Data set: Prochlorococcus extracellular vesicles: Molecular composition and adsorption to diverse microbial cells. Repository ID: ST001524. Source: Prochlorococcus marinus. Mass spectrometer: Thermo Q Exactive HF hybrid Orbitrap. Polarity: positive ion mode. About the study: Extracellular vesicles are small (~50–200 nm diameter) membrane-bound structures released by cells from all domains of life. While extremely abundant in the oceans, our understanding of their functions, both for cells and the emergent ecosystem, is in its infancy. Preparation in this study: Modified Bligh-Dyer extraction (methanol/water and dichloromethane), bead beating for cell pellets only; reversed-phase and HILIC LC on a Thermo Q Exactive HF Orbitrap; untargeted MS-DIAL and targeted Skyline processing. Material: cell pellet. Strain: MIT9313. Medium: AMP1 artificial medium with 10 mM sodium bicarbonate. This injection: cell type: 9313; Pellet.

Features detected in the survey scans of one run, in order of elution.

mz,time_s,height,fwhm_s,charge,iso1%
193.057,1177,2.0e5,482,-,-
198.009,1180,1.8e5,374,-,-
244.033,1180,1.6e5,126,-,-
193.065,1180,8.5e4,7,-,-
183.078,1184,1.6e5,458,-,-
94.547,1184,1.1e5,31,-,-
232.984,1185,1.2e5,293,-,-
150.077,1186,7.4e4,416,-,-
172.083,1188,3.7e5,31,-,-
165.064,1188,1.7e5,7,-,-
300.202,1192,1.3e5,12,-,-
344.228,1192,8.5e4,21,-,-
177.114,1192,8.0e4,488,-,-
130.061,1193,1.6e5,203,-,-
143.082,1195,2.7e5,9,-,-
153.114,1195,2.6e5,7,-,-
168.113,1195,2.0e5,16,-,-
113.108,1195,2.0e5,7,-,-
146.093,1195,1.4e5,9,-,-
129.102,1195,1.4e5,14,-,-
144.113,1195,1.3e5,8,-,-
195.088,1195,1.3e5,72,-,-
239.149,1195,1.3e5,10,-,-
169.109,1195,1.2e5,9,-,-
157.109,1195,1.2e5,9,-,-
156.113,1195,1.1e5,10,-,-
171.124,1195,9.1e4,6,-,-
159.113,1195,8.1e4,12,-,-
182.129,1195,7.4e4,7,-,-
256.176,1195,6.7e4,13,-,-
145.097,1196,4.0e5,9,-,-
130.098,1196,2.5e5,9,-,-
88.088,1196,9.6e4,12,-,-
117.103,1196,9.2e4,11,-,-
101.108,1196,7.7e4,16,-,-
132.077,1196,7.3e4,9,-,-
152.118,1196,7.0e4,16,-,-
158.129,1196,6.8e4,6,-,-
354.337,1198,8.7e4,7,-,-
128.118,1201,2.2e5,5,-,-
259.963,1201,7.6e4,128,-,-
284.988,1204,9.9e4,225,-,-
157.028,1205,1.3e5,364,-,-
140.021,1208,1.9e5,463,-,-
240.998,1208,1.2e5,234,-,-
203.007,1212,3.4e5,133,-,-
348.977,1213,6.9e4,115,-,-
496.918,1213,6.7e4,148,-,-
165.051,1216,4.5e5,477,-,-
165.064,1217,2.0e5,7,-,-
137.082,1221,5.2e5,496,-,-
291.023,1221,1.6e5,88,-,-
150.051,1221,1.4e5,477,-,-
199.006,1222,2.0e5,393,-,-
143.048,1223,4.3e5,479,-,-
168.062,1223,6.6e4,252,-,-
328.978,1224,7.5e4,228,-,-
260.997,1225,1.3e5,121,-,-
253.965,1226,1.8e5,369,-,-
142.061,1227,5.0e5,488,-,-
155.982,1227,1.3e5,383,-,-
94.547,1230,9.9e4,19,-,-
114.103,1231,1.6e5,8,-,-
184.037,1231,7.7e4,183,-,-
104.090,1232,7.1e4,7,-,-
208.039,1234,2.4e5,353,-,-
212.986,1234,8.6e4,129,-,-
125.090,1234,7.9e4,281,-,-
570.999,1234,6.6e4,108,-,-
167.013,1237,3.0e5,331,-,-
140.067,1237,1.5e5,478,-,-
168.077,1237,1.2e5,242,-,-
143.011,1237,1.1e5,333,-,-
344.228,1241,6.6e4,15,-,-
135.067,1243,1.5e5,486,-,-
102.092,1246,7.3e4,510,-,-
96.056,1248,2.1e5,482,-,-
148.087,1248,1.8e5,619,-,-
300.202,1248,7.2e4,14,-,-
256.175,1248,7.0e4,9,-,-
111.092,1249,6.7e5,29,1,6
87.092,1249,3.5e5,8,-,-
153.114,1249,2.1e5,8,-,-
239.149,1249,1.5e5,8,-,-
157.109,1249,1.2e5,4,-,-
144.113,1249,7.9e4,8,-,-
171.124,1249,7.6e4,7,-,-
231.116,1250,1.6e5,173,-,-
111.067,1251,2.7e5,481,-,-
152.036,1252,2.9e5,478,-,-
165.077,1252,8.6e4,15,-,-
113.108,1253,1.1e5,9,-,-
97.992,1255,4.2e5,449,-,-
128.118,1255,1.7e5,5,-,-
123.067,1258,4.1e5,487,-,-
99.075,1260,2.3e5,501,-,-
86.072,1263,4.2e5,102,-,-
252.927,1263,7.4e4,26,-,-
236.953,1270,2.8e5,75,-,-
137.980,1270,1.0e5,47,-,-
